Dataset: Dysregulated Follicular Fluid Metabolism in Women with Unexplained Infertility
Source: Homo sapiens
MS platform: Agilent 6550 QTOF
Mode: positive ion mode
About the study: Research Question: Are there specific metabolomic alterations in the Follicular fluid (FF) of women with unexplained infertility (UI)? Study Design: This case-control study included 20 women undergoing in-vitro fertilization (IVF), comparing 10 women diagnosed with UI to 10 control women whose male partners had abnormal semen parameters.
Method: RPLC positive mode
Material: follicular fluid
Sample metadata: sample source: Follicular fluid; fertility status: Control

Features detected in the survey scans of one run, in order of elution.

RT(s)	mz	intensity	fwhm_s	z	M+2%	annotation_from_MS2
564	810.5482	9.9e4	27	1	11
564	525.2131	5.7e4	24	1	87
564	569.3211	4.7e4	20	-	-
564	399.3199	2.5e4	33	-	-
564	530.3484	2.5e4	37	1	-
564	266.2802	2.1e4	24	1	-
566	510.3507	3.9e5	27	1	4
566	564.2841	3.2e5	23	1	100
566	548.3642	2.6e5	31	1	-
566	592.3150	1.2e5	23	1	105
566	592.3900	7.3e4	27	1	44
566	569.2380	5.2e4	23	1	99
566	613.3397	3.8e4	24	1	37
569	608.3863	4.2e5	24	1	37
569	508.3706	3.2e5	29	1	-
569	608.3101	2.4e5	27	1	98
569	397.3049	6.7e4	24	1	-
569	482.3186	6.3e4	18	-	-
569	636.4161	5.3e4	24	1	39
569	854.5734	5.3e4	26	1	13
569	636.3396	5.1e4	27	1	103
569	358.3628	3.7e4	26	1	-
569	613.2634	2.7e4	24	1	104
572	652.4118	2.6e5	27	1	39
572	284.2905	4.0e4	24	1	-
572	657.3653	2.1e4	27	1	39
576	652.3354	1.6e5	27	1	-
576	440.4039	5.2e4	27	1	9
576	898.5987	2.9e4	27	1	13
576	680.4422	2.6e4	27	1	42
576	680.3651	2.2e4	31	1	-
578	546.3492	6.9e5	68	1	-
578	696.4370	1.5e5	28	1	39
578	487.2733	2.7e4	46	1	-
582	506.3549	2.2e5	34	1	-	C26H53NO6P+
582	696.3618	1.3e5	34	1	105
582	341.3005	2.6e4	36	1	-
585	524.3680	1.1e7	37	1	6	LPC 18:0, C26H54NO7P [M+H]+
585	740.3864	9.6e4	26	1	101
585	540.4198	9.6e4	22	1	7
585	740.4619	8.3e4	26	1	42
585	268.2961	5.6e4	26	1	-
585	543.3370	2.7e4	29	2	-
585	311.3016	2.5e4	28	-	-
588	550.3797	1.8e5	31	1	-	C28H57NO7P+
591	784.4117	5.9e4	25	1	108
591	784.4875	4.5e4	25	1	45
594	413.2615	2.9e5	25	1	3
594	436.3371	1.8e5	30	1	4
594	830.4354	3.1e4	28	1	-
594	828.4369	2.8e4	28	1	-
594	828.5123	2.3e4	24	1	44
594	113.1310	2.2e4	27	-	-
598	391.2797	2.9e5	27	1	3
598	654.3299	2.2e5	46	1	7
598	468.4351	9.6e4	22	1	-
598	149.0210	6.6e4	30	1	-	C8H5O3+
598	121.0266	3.3e4	27	-	-
598	279.1551	2.3e4	30	1	-
600	637.2992	3.5e6	18	1	7
600	581.2362	2.1e5	18	1	6
600	659.2804	2.0e5	21	1	6
600	668.3405	1.1e5	25	1	8
600	510.3845	9.9e4	30	1	6
600	538.3804	5.5e4	27	1	-	LPC 19:0, C27H56NO7P [M+H]+
603	682.3566	2.6e6	24	1	7
603	974.6297	2.2e5	18	1	16
603	621.3028	7.7e4	18	1	-
606	338.3381	1.4e6	20	1	3
606	568.4513	1.9e5	21	1	7
606	321.3109	8.3e4	20	1	-
606	594.5491	5.6e4	21	1	-
606	563.4212	4.6e4	20	-	-
606	360.3181	3.5e4	20	-	-
606	675.6671	3.4e4	15	1	-
606	425.4010	3.3e4	21	-	-
606	451.3697	2.6e4	27	1	-
606	666.3586	2.5e4	24	1	-
606	303.3002	2.4e4	20	1	-
610	552.2778	6.6e4	18	1	14
610	439.4197	4.1e4	18	1	-
610	383.3942	2.6e4	23	-	-
610	542.3135	2.2e4	48	1	-
610	296.3268	2.2e4	21	-	-
612	456.4359	3.3e5	18	1	5
612	411.4260	3.0e5	18	1	3
612	552.3959	1.2e5	24	1	-	LPC 20:0, C28H58NO7P [M+H]+
612	441.2931	8.4e4	15	1	-
612	368.3838	5.9e4	18	1	-
612	521.4135	5.1e4	24	-	-
612	300.2855	3.0e4	44	1	-
612	242.2806	2.7e4	27	-	-
612	519.3967	2.6e4	21	-	-
612	497.4241	2.6e4	17	-	-
612	421.3600	2.5e4	24	1	-
612	503.4019	2.5e4	27	1	-
612	586.4946	2.3e4	27	1	-
615	315.2285	3.8e5	42	1	-
615	464.3686	1.5e5	17	-	-
615	419.3111	1.4e5	17	1	-
